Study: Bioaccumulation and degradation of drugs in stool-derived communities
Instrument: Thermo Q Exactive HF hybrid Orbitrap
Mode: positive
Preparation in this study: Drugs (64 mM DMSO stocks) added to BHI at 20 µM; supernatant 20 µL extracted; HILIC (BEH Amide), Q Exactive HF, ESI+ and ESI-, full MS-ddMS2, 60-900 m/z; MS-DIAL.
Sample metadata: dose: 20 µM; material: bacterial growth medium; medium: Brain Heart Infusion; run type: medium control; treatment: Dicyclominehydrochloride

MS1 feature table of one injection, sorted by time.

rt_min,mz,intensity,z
0.95,501.1644,3.6e5,-
0.95,226.1074,3.2e5,-
0.95,315.0639,1.2e6,-
0.95,493.1482,6.0e5,-
0.95,274.0124,3.7e5,-
0.95,400.0803,3.2e5,-
0.96,515.1806,8.5e5,-
0.97,204.1232,4.3e6,1
0.97,226.0687,2.5e6,-
0.97,265.0007,1.1e6,-
0.97,129.0660,7.4e5,-
0.97,223.1442,6.9e5,-
0.97,162.0762,6.1e5,-
0.97,222.1225,5.8e5,-
0.97,373.2448,5.6e5,-
0.97,175.1231,5.2e5,-
0.97,258.1533,3.3e5,-
0.97,154.9903,1.9e6,-
0.97,158.1176,1.1e6,-
0.97,306.0272,6.2e5,-
0.97,60.5379,5.1e5,-
0.97,374.2287,4.2e5,-
0.97,369.1655,3.5e5,-
0.98,133.0319,8.7e5,-
0.98,151.0425,7.2e5,-
0.98,228.1237,7.2e5,-
0.98,371.0539,6.9e5,-
0.98,483.2934,6.0e5,-
0.98,455.1228,5.8e5,-
0.98,100.0397,4.8e5,-
0.99,190.1075,2.6e6,-
0.99,505.2749,1.2e6,-
0.99,414.0962,1.2e6,-
0.99,205.0643,1.1e6,-
0.99,60.5369,7.8e5,-
0.99,413.1122,5.4e5,-
0.99,470.1701,3.9e5,-
0.99,337.1758,3.2e5,-
0.99,213.9799,3.4e6,-
0.99,129.1024,2.3e6,-
0.99,280.1060,2.0e6,-
0.99,300.1920,1.3e6,-
0.99,85.0401,1.3e6,-
0.99,144.1020,9.1e5,-
0.99,231.9905,8.4e5,-
0.99,107.0607,5.8e5,-
0.99,164.0742,5.3e5,-
0.99,233.0591,5.2e5,-
1.00,356.2182,4.0e6,1
1.00,287.2079,1.5e6,-
1.00,398.0649,1.4e6,-
1.00,144.0656,6.6e5,-
1.00,174.0762,6.5e5,-
1.00,378.2013,5.1e5,-
1.00,250.9673,3.6e5,-
1.00,198.1320,3.4e5,-
1.01,169.0795,2.4e6,-
1.01,433.2425,2.3e6,1
1.01,357.0382,1.9e6,1
1.01,224.1183,1.0e6,-
1.01,456.3184,1.0e6,1
1.01,265.1912,9.4e5,1
1.01,345.1660,8.7e5,-
1.01,165.1024,5.8e5,-
1.01,449.2164,5.4e5,-
1.01,173.0922,5.0e5,-
1.01,345.0384,5.0e5,-
1.01,79.0245,4.6e5,-
1.01,273.0170,4.2e5,-
1.01,79.0094,3.4e5,-
1.01,309.1443,3.2e5,-
1.02,257.1498,2.1e6,-
1.02,352.1845,1.8e6,1
1.02,231.1340,1.7e6,-
1.02,298.1164,1.3e6,1
1.02,269.1497,8.4e5,-
1.02,291.9938,6.3e5,-
1.02,268.1181,4.9e5,-
1.02,257.0067,4.8e5,-
1.02,239.1006,3.9e5,-
1.02,299.1603,3.9e5,-
1.02,277.1185,1.6e6,1
1.02,259.1078,1.2e6,-
1.02,386.0647,8.4e5,-
1.02,375.2605,3.8e5,-
1.02,205.0973,3.7e5,-
1.03,146.1177,2.6e6,1
1.03,274.1763,6.9e5,-
1.03,217.1184,6.4e5,-
1.03,223.1078,5.1e5,-
1.03,243.1130,4.4e5,-
1.03,140.0707,2.3e6,-
1.03,449.2374,1.6e6,-
1.03,184.0971,1.2e6,-
1.03,236.1006,9.7e5,-
1.03,368.1586,3.9e5,-
1.04,212.1282,7.7e5,-
1.04,188.0918,6.4e5,-
1.04,465.1073,6.3e5,-
1.04,522.1652,4.9e5,-
